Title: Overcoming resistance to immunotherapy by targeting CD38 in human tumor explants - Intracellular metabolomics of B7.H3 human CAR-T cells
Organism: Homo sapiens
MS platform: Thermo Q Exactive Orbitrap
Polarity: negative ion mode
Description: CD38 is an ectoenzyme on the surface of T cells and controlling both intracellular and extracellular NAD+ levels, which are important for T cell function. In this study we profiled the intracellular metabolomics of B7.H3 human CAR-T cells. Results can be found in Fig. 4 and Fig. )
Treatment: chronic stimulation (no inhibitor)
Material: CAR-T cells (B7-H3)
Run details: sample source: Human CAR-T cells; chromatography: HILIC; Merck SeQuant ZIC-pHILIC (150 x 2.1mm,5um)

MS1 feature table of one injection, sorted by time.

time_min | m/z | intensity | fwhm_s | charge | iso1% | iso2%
11.98 | 236.968 | 4.0e5 | 11 | - | - | -
11.98 | 88.965 | 3.5e5 | 9 | - | - | -
11.98 | 200.952 | 3.1e5 | 12 | - | - | -
11.98 | 149.954 | 3.1e5 | 11 | - | - | -
11.98 | 263.949 | 3.0e5 | 11 | - | - | -
11.98 | 454.870 | 2.6e5 | 9 | - | - | -
11.98 | 261.005 | 2.6e5 | 11 | - | - | -
11.98 | 283.956 | 2.4e5 | 6 | - | - | -
11.98 | 488.910 | 2.1e5 | 14 | - | - | -
11.98 | 424.906 | 2.0e5 | 9 | - | - | -
11.98 | 284.953 | 1.9e5 | 8 | - | - | -
11.98 | 309.070 | 1.7e5 | 9 | - | - | -
11.98 | 498.877 | 1.6e5 | 6 | - | - | -
11.98 | 324.913 | 1.6e5 | 7 | - | - | -
12.00 | 482.960 | 1.0e6 | 14 | 1 | 9 | -
12.00 | 202.941 | 8.0e5 | 13 | - | - | -
12.00 | 131.998 | 6.5e5 | 12 | - | - | -
12.00 | 313.949 | 5.4e5 | 15 | - | - | -
12.00 | 191.965 | 4.2e5 | 14 | - | - | -
12.00 | 244.971 | 3.8e5 | 13 | - | - | -
12.00 | 216.939 | 3.4e5 | 12 | - | - | -
12.00 | 219.062 | 3.1e5 | 12 | - | - | -
12.00 | 308.953 | 2.5e5 | 8 | - | - | -
12.00 | 235.972 | 2.0e5 | 8 | - | - | -
12.00 | 328.916 | 1.9e5 | 12 | - | - | -
12.00 | 94.977 | 1.7e5 | 34 | - | - | -
12.00 | 342.924 | 1.7e5 | 9 | - | - | -
12.00 | 149.958 | 1.7e5 | 9 | - | - | -
12.00 | 420.900 | 1.6e5 | 7 | - | - | -
12.00 | 166.965 | 1.5e5 | 11 | - | - | -
12.02 | 424.919 | 9.8e5 | 13 | - | - | -
12.02 | 272.935 | 7.1e5 | 19 | - | - | -
12.02 | 402.924 | 4.3e5 | 11 | - | - | -
12.02 | 322.949 | 3.5e5 | 12 | - | - | -
12.02 | 126.944 | 2.6e5 | 12 | - | - | -
12.02 | 440.893 | 2.5e5 | 13 | - | - | -
12.02 | 410.933 | 2.3e5 | 15 | - | - | -
12.02 | 306.925 | 2.0e5 | 9 | - | - | -
12.02 | 128.980 | 1.9e5 | 15 | - | - | -
12.02 | 332.956 | 1.9e5 | 14 | - | - | -
12.02 | 333.026 | 1.6e5 | 11 | - | - | -
12.02 | 115.040 | 1.5e5 | 141 | - | - | -
12.04 | 271.937 | 1.2e6 | 19 | 1 | 25 | -
12.04 | 347.919 | 7.9e5 | 20 | - | - | -
12.04 | 648.875 | 4.4e5 | 14 | - | - | -
12.04 | 536.897 | 4.2e5 | 11 | - | - | -
12.04 | 137.991 | 3.3e5 | 19 | - | - | -
12.04 | 400.926 | 2.8e5 | 12 | - | - | -
12.04 | 238.949 | 2.2e5 | 13 | - | - | -
12.06 | 89.011 | 1.8e5 | 12 | - | - | -
12.06 | 504.928 | 1.8e5 | 20 | - | - | -
12.08 | 392.923 | 9.5e5 | 20 | - | - | -
12.08 | 426.893 | 6.0e5 | 19 | 1 | 21 | 11
12.08 | 470.900 | 5.7e5 | 21 | 1 | 34 | 16
12.08 | 469.903 | 3.3e5 | 21 | - | - | -
12.08 | 664.849 | 2.9e5 | 7 | - | - | -
12.08 | 139.003 | 1.6e5 | 32 | - | - | -
12.10 | 290.953 | 7.7e5 | 19 | - | - | -
12.10 | 442.016 | 7.2e5 | 14 | 1 | 12 | -
12.10 | 391.032 | 6.5e5 | 11 | - | - | -
12.10 | 391.926 | 4.5e5 | 20 | - | - | -
12.10 | 384.937 | 2.9e5 | 19 | - | - | -
12.10 | 443.907 | 2.8e5 | 21 | - | - | -
12.10 | 334.924 | 2.1e5 | 8 | - | - | -
12.10 | 390.035 | 1.8e5 | 13 | - | - | -
12.11 | 444.904 | 1.1e6 | 21 | 1 | 25 | -
12.11 | 96.960 | 7.5e5 | 5 | - | - | -
12.11 | 150.962 | 3.8e5 | 11 | - | - | -
12.11 | 244.928 | 2.5e5 | 8 | - | - | -
12.11 | 370.898 | 1.9e5 | 6 | - | - | -
12.11 | 548.876 | 1.8e5 | 14 | 1 | 50 | -
12.11 | 522.880 | 1.5e5 | 13 | - | - | -
12.15 | 340.930 | 3.8e5 | 25 | - | - | -
12.15 | 351.037 | 2.5e5 | 12 | - | - | -
12.15 | 216.934 | 1.7e5 | 9 | - | - | -
12.17 | 118.942 | 5.6e5 | 9 | - | - | -
12.17 | 262.952 | 4.9e5 | 18 | - | - | -
12.17 | 208.937 | 3.1e5 | 8 | - | - | -
12.19 | 293.051 | 1.1e6 | 14 | 1 | 12 | -
12.19 | 216.909 | 2.8e5 | 8 | - | - | -
12.19 | 389.985 | 2.3e5 | 43 | - | - | -
12.19 | 218.944 | 1.8e5 | 11 | - | - | -
12.19 | 339.056 | 1.6e5 | 22 | - | - | -
12.19 | 158.934 | 1.6e5 | 9 | - | - | -
12.21 | 217.035 | 1.1e6 | 13 | 1 | 10 | -
12.21 | 272.040 | 7.8e5 | 12 | 1 | 13 | -
12.21 | 275.040 | 4.5e5 | 14 | - | - | -
12.21 | 138.970 | 2.8e5 | 9 | - | - | -
12.21 | 252.914 | 2.0e5 | 7 | - | - | -
12.23 | 133.014 | 1.4e6 | 21 | - | - | -
12.23 | 99.009 | 4.8e5 | 13 | - | - | -
12.23 | 338.988 | 3.9e5 | 18 | - | - | -
12.23 | 140.983 | 3.6e5 | 8 | - | - | -
12.23 | 191.009 | 2.5e5 | 9 | - | - | -
12.23 | 123.902 | 1.8e5 | 135 | - | - | -
12.25 | 85.029 | 2.9e5 | 18 | - | - | -
12.27 | 371.974 | 1.3e6 | 13 | - | - | -
12.29 | 293.996 | 1.1e6 | 13 | - | - | -
12.29 | 95.980 | 9.9e5 | 49 | - | - | -
12.29 | 450.947 | 6.9e5 | 15 | 1 | 24 | 12
12.29 | 233.030 | 6.0e5 | 26 | 1 | 8 | -
12.29 | 231.014 | 2.5e5 | 39 | - | - | -
12.29 | 449.951 | 2.0e5 | 12 | - | - | -
12.31 | 87.008 | 7.7e5 | 38 | - | - | -
12.31 | 481.976 | 3.9e5 | 13 | - | - | -
12.33 | 242.961 | 2.8e5 | 295 | - | - | -
12.37 | 127.003 | 8.6e5 | 18 | 1 | 5 | -
12.37 | 387.056 | 7.2e5 | 17 | 1 | 16 | -
12.39 | 170.993 | 1.1e6 | 14 | 1 | 7 | -
12.39 | 215.019 | 2.6e5 | 20 | - | - | -
12.39 | 216.981 | 2.0e5 | 15 | - | - | -
12.39 | 318.046 | 1.9e5 | 26 | - | - | -
12.39 | 205.035 | 1.8e5 | 15 | - | - | -
12.39 | 309.046 | 1.6e5 | 26 | - | - | -
12.41 | 163.024 | 1.3e6 | 14 | 1 | 6 | -
12.41 | 388.965 | 1.1e6 | 12 | 1 | 14 | -
12.41 | 177.004 | 1.0e6 | 20 | 1 | 8 | -
12.41 | 96.977 | 6.2e5 | 40 | - | - | -
12.41 | 358.955 | 4.3e5 | 23 | 1 | 14 | -
12.41 | 115.003 | 2.8e5 | 37 | - | - | -
12.41 | 387.969 | 2.6e5 | 11 | - | - | -
12.41 | 429.067 | 1.9e5 | 19 | - | - | -
12.41 | 259.920 | 1.9e5 | 257 | - | - | -
12.41 | 466.942 | 1.7e5 | 11 | - | - | -
12.43 | 361.052 | 2.8e5 | 11 | - | - | -
12.43 | 343.030 | 1.7e5 | 18 | - | - | -
12.43 | 266.998 | 1.5e5 | 12 | - | - | -
12.45 | 280.977 | 4.1e5 | 21 | - | - | -
12.45 | 309.991 | 3.6e5 | 12 | - | - | -
12.45 | 391.051 | 2.0e5 | 31 | - | - | -
12.45 | 289.067 | 1.5e5 | 11 | - | - | -
12.45 | 227.019 | 1.5e5 | 29 | - | - | -
12.47 | 365.036 | 7.5e5 | 13 | 1 | 15 | -
12.47 | 277.056 | 6.5e5 | 14 | 1 | 10 | -
12.47 | 164.056 | 2.3e5 | 48 | - | - | -
12.49 | 199.024 | 2.6e5 | 17 | - | - | -
12.49 | 229.035 | 2.4e5 | 18 | - | - | -
12.49 | 380.051 | 2.3e5 | 13 | - | - | -
12.49 | 360.068 | 1.8e5 | 12 | - | - | -
12.49 | 279.035 | 1.5e5 | 17 | - | - | -
12.51 | 337.041 | 4.8e5 | 14 | 1 | 12 | -
12.51 | 181.014 | 4.1e5 | 14 | - | - | -
12.51 | 453.088 | 3.2e5 | 38 | 1 | 17 | -
12.51 | 245.030 | 2.0e5 | 21 | - | - | -
12.51 | 247.045 | 1.9e5 | 24 | - | - | -
12.51 | 277.020 | 1.9e5 | 20 | - | - | -
12.53 | 381.048 | 8.4e5 | 14 | 1 | 11 | -
12.53 | 145.014 | 4.2e5 | 24 | - | - | -
12.53 | 169.014 | 2.5e5 | 45 | - | - | -
12.53 | 449.057 | 1.9e5 | 23 | - | - | -
12.53 | 153.019 | 1.5e5 | 33 | - | - | -
12.59 | 363.037 | 3.6e5 | 18 | - | - | -
12.59 | 197.009 | 1.9e5 | 19 | - | - | -
12.59 | 103.999 | 1.7e5 | 63 | - | - | -
12.61 | 142.998 | 3.0e5 | 50 | - | - | -
12.61 | 161.009 | 2.9e5 | 44 | - | - | -
12.61 | 382.062 | 2.9e5 | 12 | - | - | -
12.61 | 307.030 | 2.4e5 | 29 | - | - | -
12.61 | 135.945 | 2.3e5 | 34 | - | - | -
12.61 | 206.030 | 2.3e5 | 17 | - | - | -
12.61 | 170.997 | 2.2e5 | 32 | - | - | -
12.61 | 468.958 | 1.9e5 | 34 | 1 | 25 | -
12.61 | 493.063 | 1.7e5 | 15 | - | - | -
12.61 | 421.062 | 1.5e5 | 30 | - | - | -
12.63 | 331.030 | 6.9e5 | 24 | - | - | -
12.63 | 272.882 | 6.8e5 | 34 | - | - | -
12.63 | 335.061 | 5.2e5 | 46 | - | - | -
12.63 | 358.041 | 4.6e5 | 14 | 1 | 15 | -
12.63 | 208.934 | 3.6e5 | 32 | - | - | -
12.63 | 291.035 | 3.4e5 | 29 | - | - | -
12.63 | 247.009 | 2.8e5 | 13 | - | - | -
12.63 | 349.041 | 2.6e5 | 19 | - | - | -
12.63 | 195.905 | 2.5e5 | 34 | - | - | -
12.63 | 124.988 | 2.2e5 | 19 | - | - | -
12.63 | 210.931 | 1.8e5 | 30 | - | - | -
12.63 | 273.882 | 1.5e5 | 33 | - | - | -
12.65 | 377.036 | 1.5e5 | 24 | - | - | -
12.69 | 263.040 | 2.0e5 | 24 | - | - | -
12.69 | 414.875 | 1.5e5 | 33 | - | - | -
12.71 | 292.891 | 3.6e5 | 34 | - | - | -
12.71 | 310.901 | 3.6e5 | 34 | - | - | -
12.71 | 370.869 | 1.8e5 | 23 | - | - | -
12.73 | 303.035 | 3.0e5 | 23 | - | - | -
12.75 | 273.025 | 3.0e5 | 24 | - | - | -
12.75 | 301.020 | 2.4e5 | 17 | - | - | -
12.75 | 276.982 | 2.0e5 | 11 | - | - | -
12.77 | 354.960 | 2.3e5 | 11 | - | - | -
12.77 | 318.023 | 2.1e5 | 12 | - | - | -
12.79 | 154.965 | 2.8e5 | 17 | - | - | -
12.79 | 115.999 | 2.7e5 | 55 | - | - | -
12.79 | 396.865 | 1.8e5 | 39 | - | - | -
12.79 | 350.860 | 1.6e5 | 32 | 1 | 28 | -
12.81 | 259.045 | 8.5e5 | 13 | - | - | -
12.81 | 361.041 | 2.0e5 | 26 | - | - | -
12.81 | 185.009 | 2.0e5 | 29 | - | - | -
12.83 | 359.025 | 9.7e5 | 13 | 1 | 15 | -
12.83 | 182.993 | 2.3e5 | 18 | - | - | -
12.83 | 201.004 | 1.7e5 | 13 | - | - | -
12.85 | 281.051 | 5.3e5 | 11 | - | - | -
12.87 | 357.010 | 7.1e5 | 14 | - | - | -
